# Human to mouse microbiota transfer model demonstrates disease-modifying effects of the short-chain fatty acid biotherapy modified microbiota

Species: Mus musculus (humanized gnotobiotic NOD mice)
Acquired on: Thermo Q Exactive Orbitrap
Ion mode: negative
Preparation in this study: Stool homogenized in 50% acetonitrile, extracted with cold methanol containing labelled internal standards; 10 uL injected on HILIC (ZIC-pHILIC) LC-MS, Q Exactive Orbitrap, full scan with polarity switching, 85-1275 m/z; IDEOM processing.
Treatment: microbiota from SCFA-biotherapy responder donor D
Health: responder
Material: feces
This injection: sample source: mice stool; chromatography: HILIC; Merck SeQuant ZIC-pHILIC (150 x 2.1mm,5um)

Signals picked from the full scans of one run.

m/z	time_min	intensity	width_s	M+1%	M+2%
601.2860	4.68	2.7e6	8	-	-
200.5938	4.68	2.7e6	4	-	-
697.3279	4.68	2.6e6	5	-	-
430.2243	4.68	2.5e6	5	-	-
142.0996	4.68	2.5e6	23	-	-
267.1599	4.68	2.5e6	8	-	-
299.1861	4.68	2.0e6	8	-	-
262.1227	4.68	1.9e6	7	-	-
353.1968	4.68	1.9e6	5	-	-
327.1810	4.68	1.8e6	6	-	-
241.1463	4.68	1.7e6	6	-	-
381.2275	4.68	1.7e6	9	-	-
92.0656	4.68	1.5e6	36	-	-
213.6017	4.68	1.5e6	5	-	-
315.1273	4.68	1.2e6	14	-	-
272.1357	4.70	2.8e6	6	-	-
233.6039	4.70	2.7e6	5	-	-
547.2764	4.70	2.6e6	5	-	-
349.1405	4.70	2.5e6	9	-	-
387.2373	4.70	2.5e6	23	-	-
128.0352	4.70	2.3e6	9	-	-
602.2913	4.70	2.0e6	5	-	-
522.2447	4.70	1.8e6	11	-	-
203.0837	4.70	1.8e6	8	-	-
193.0702	4.70	1.7e6	5	-	-
202.1283	4.70	1.7e6	5	-	-
157.0868	4.70	1.6e6	10	-	-
353.1725	4.70	1.6e6	10	-	-
504.3397	4.70	1.3e6	24	-	-
276.1392	4.70	1.2e6	15	-	-
298.1329	4.71	2.0e6	7	-	-
275.1309	4.71	1.4e6	10	-	-
224.6085	4.73	1.7e6	6	-	-
378.1743	4.73	1.7e6	10	-	-
322.2748	4.74	2.1e6	16	-	-
486.3302	4.74	1.6e6	14	-	-
129.0556	4.74	1.3e6	4	-	-
395.1654	4.76	2.1e6	13	-	-
566.2865	4.76	1.2e6	12	-	-
301.1653	4.76	1.2e6	11	-	-
390.2732	4.77	1.5e6	13	-	-
425.2504	4.77	1.4e6	14	-	-
463.3059	4.77	1.4e6	17	-	-
440.2668	4.77	1.2e6	12	-	-
219.1749	4.77	9.4e5	5	-	-
263.0585	4.77	6.6e5	9	-	-
570.3118	4.79	1.2e6	5	-	-
287.2231	4.79	1.1e6	10	-	-
378.1369	4.79	1.1e6	5	-	-
394.1323	4.79	9.5e5	7	-	-
490.3610	4.80	2.4e6	18	-	-
455.3516	4.80	8.8e5	12	-	-
307.2641	4.80	8.8e5	7	-	-
433.3318	4.82	1.6e6	14	-	-
554.3202	4.82	1.6e6	16	-	-
353.1956	4.82	1.0e6	18	-	-
112.9815	4.82	9.2e5	13	-	-
268.2364	4.82	8.8e5	6	-	-
269.0303	4.83	9.8e5	12	-	-
174.9857	4.83	7.2e5	5	-	-
322.1162	4.85	1.8e6	14	-	-
942.5116	4.85	1.1e6	12	-	-
373.1674	4.86	1.2e6	8	-	-
536.2662	4.86	8.9e5	7	-	-
100.9854	4.88	1.3e6	13	-	-
300.1403	4.88	9.4e5	5	-	-
543.2448	4.89	1.3e6	7	-	-
305.1076	4.89	1.1e6	21	-	-
297.0404	4.89	1.1e6	14	-	-
475.2550	4.89	1.0e6	7	-	-
179.0349	4.91	1.3e6	11	-	-
249.6512	4.91	1.2e6	6	-	-
459.3752	4.92	1.3e6	12	-	-
328.2199	4.92	1.0e6	8	-	-
277.0720	4.92	9.0e5	6	-	-
267.0301	4.92	6.0e5	7	-	-
407.3246	4.95	1.9e6	8	-	-
800.5743	4.95	9.2e5	8	-	-
466.1966	4.95	9.0e5	5	-	-
204.5928	4.95	8.8e5	8	-	-
200.5942	4.95	8.1e5	7	-	-
123.9019	4.95	7.9e5	11	-	-
342.1005	4.97	1.3e6	8	-	-
411.1596	4.97	1.2e6	12	-	-
326.1723	4.97	1.0e6	14	-	-
317.1148	4.97	9.9e5	15	-	-
348.1089	4.97	8.1e5	27	-	-
261.1259	4.97	7.0e5	8	-	-
391.1795	4.98	2.8e6	10	-	-
203.5705	4.98	2.1e6	6	-	-
407.3691	4.98	1.9e6	13	-	-
275.1138	4.98	1.9e6	7	-	-
319.1305	4.98	1.9e6	5	-	-
379.2118	4.98	1.9e6	14	-	-
244.6056	4.98	1.8e6	8	-	-
293.1331	4.98	1.7e6	7	-	-
592.2243	4.98	1.7e6	14	-	-
299.1491	4.98	1.6e6	25	-	-
410.1928	4.98	1.6e6	6	-	-
327.1805	4.98	1.5e6	11	-	-
446.1564	4.98	1.5e6	7	-	-
469.2792	4.98	1.4e6	7	-	-
266.1268	4.98	1.4e6	10	-	-
355.1761	4.98	1.3e6	5	-	-
284.1129	4.98	1.3e6	13	-	-
313.1651	4.98	1.2e6	7	-	-
233.6036	4.98	1.2e6	5	-	-
306.6248	4.98	1.2e6	7	-	-
129.0920	4.98	1.2e6	12	-	-
350.1236	4.98	1.1e6	11	-	-
169.0869	4.98	1.1e6	15	-	-
243.1599	4.98	1.1e6	20	-	-
329.1969	4.98	9.6e5	12	-	-
357.1667	5.00	2.8e6	13	-	-
547.2769	5.00	2.7e6	5	-	-
554.2829	5.00	2.6e6	5	-	-
263.6281	5.00	2.6e6	6	-	-
407.7812	5.00	2.6e6	6	-	-
272.0929	5.00	2.4e6	18	-	-
317.1969	5.00	2.3e6	12	-	-
401.2173	5.00	2.2e6	10	-	-
157.0868	5.00	2.1e6	13	-	-
267.1600	5.00	2.0e6	8	-	-
403.2326	5.00	2.0e6	8	-	-
211.0976	5.00	1.9e6	6	-	-
423.1750	5.00	1.9e6	15	-	-
257.1759	5.00	1.9e6	5	-	-
325.1407	5.00	1.8e6	8	-	-
318.1506	5.00	1.7e6	5	-	-
298.1401	5.00	1.6e6	10	-	-
319.2121	5.00	1.5e6	6	-	-
278.1031	5.00	1.5e6	24	-	-
501.2641	5.00	1.5e6	7	-	-
363.1537	5.00	1.4e6	8	-	-
360.1549	5.00	1.3e6	10	-	-
269.1395	5.00	1.3e6	11	-	-
279.0871	5.00	1.3e6	17	-	-
101.8199	5.00	1.3e6	10	-	-
375.2016	5.00	1.3e6	9	-	-
314.2089	5.00	1.2e6	7	-	-
392.1815	5.00	1.2e6	14	-	-
358.1409	5.00	1.2e6	10	-	-
323.1615	5.00	1.2e6	15	-	-
299.1860	5.00	1.2e6	7	-	-
247.5987	5.00	1.1e6	5	-	-
127.0763	5.00	1.1e6	5	-	-
395.1818	5.00	1.0e6	9	-	-
312.1565	5.00	9.9e5	9	-	-
362.1647	5.00	9.7e5	8	-	-
185.1181	5.00	7.9e5	14	-	-
125.0244	5.00	7.5e5	7	-	-
261.1349	5.01	2.7e6	11	-	-
281.1391	5.01	2.7e6	12	-	-
540.2556	5.01	2.6e6	6	-	-
367.1506	5.01	2.3e6	12	-	-
387.1505	5.01	2.1e6	5	-	-
431.2514	5.01	2.1e6	5	-	-
389.1915	5.01	1.9e6	9	-	-
255.1238	5.01	1.7e6	14	-	-
275.1869	5.01	1.5e6	8	-	-
269.1269	5.01	1.5e6	5	73	-
253.1078	5.01	1.5e6	21	-	-
202.0756	5.01	1.5e6	7	-	-
255.1599	5.01	1.4e6	5	-	-
263.1405	5.01	1.4e6	10	-	-
261.1704	5.01	1.4e6	7	-	-
287.1496	5.01	1.4e6	28	-	-
500.7601	5.01	1.4e6	9	-	-
291.1085	5.01	1.3e6	6	-	-
384.1770	5.01	1.2e6	7	-	-
297.1709	5.01	1.2e6	5	-	-
448.2362	5.01	1.2e6	4	-	-
393.2643	5.01	1.1e6	10	-	-
253.1194	5.01	1.1e6	14	-	-
287.1862	5.01	1.1e6	5	-	-
317.1501	5.01	1.1e6	5	-	-
227.1035	5.01	1.0e6	10	-	-
245.1392	5.01	1.0e6	29	-	-
435.1753	5.01	9.6e5	9	-	-
327.1029	5.01	9.1e5	9	-	-
339.1773	5.01	8.3e5	6	-	-
272.6365	5.01	8.2e5	13	-	-
324.1571	5.03	2.8e6	11	-	-
357.2129	5.03	2.6e6	8	-	-
315.1811	5.03	2.4e6	8	-	-
185.1057	5.03	2.2e6	6	-	-
219.5878	5.03	2.2e6	5	-	-
404.1949	5.03	2.1e6	4	-	-
300.1928	5.03	2.1e6	14	-	-
505.7438	5.03	1.7e6	6	97	-
301.1653	5.03	1.6e6	7	-	-
202.5955	5.03	1.5e6	7	-	-
201.1132	5.03	1.5e6	6	-	-
364.1870	5.03	1.4e6	9	-	-
268.0823	5.03	1.2e6	14	-	-
440.1495	5.03	1.1e6	16	-	-
349.2017	5.03	1.1e6	26	-	-
289.1655	5.03	1.0e6	39	-	-
442.1949	5.03	9.9e5	10	-	-
187.0974	5.03	9.1e5	9	-	-
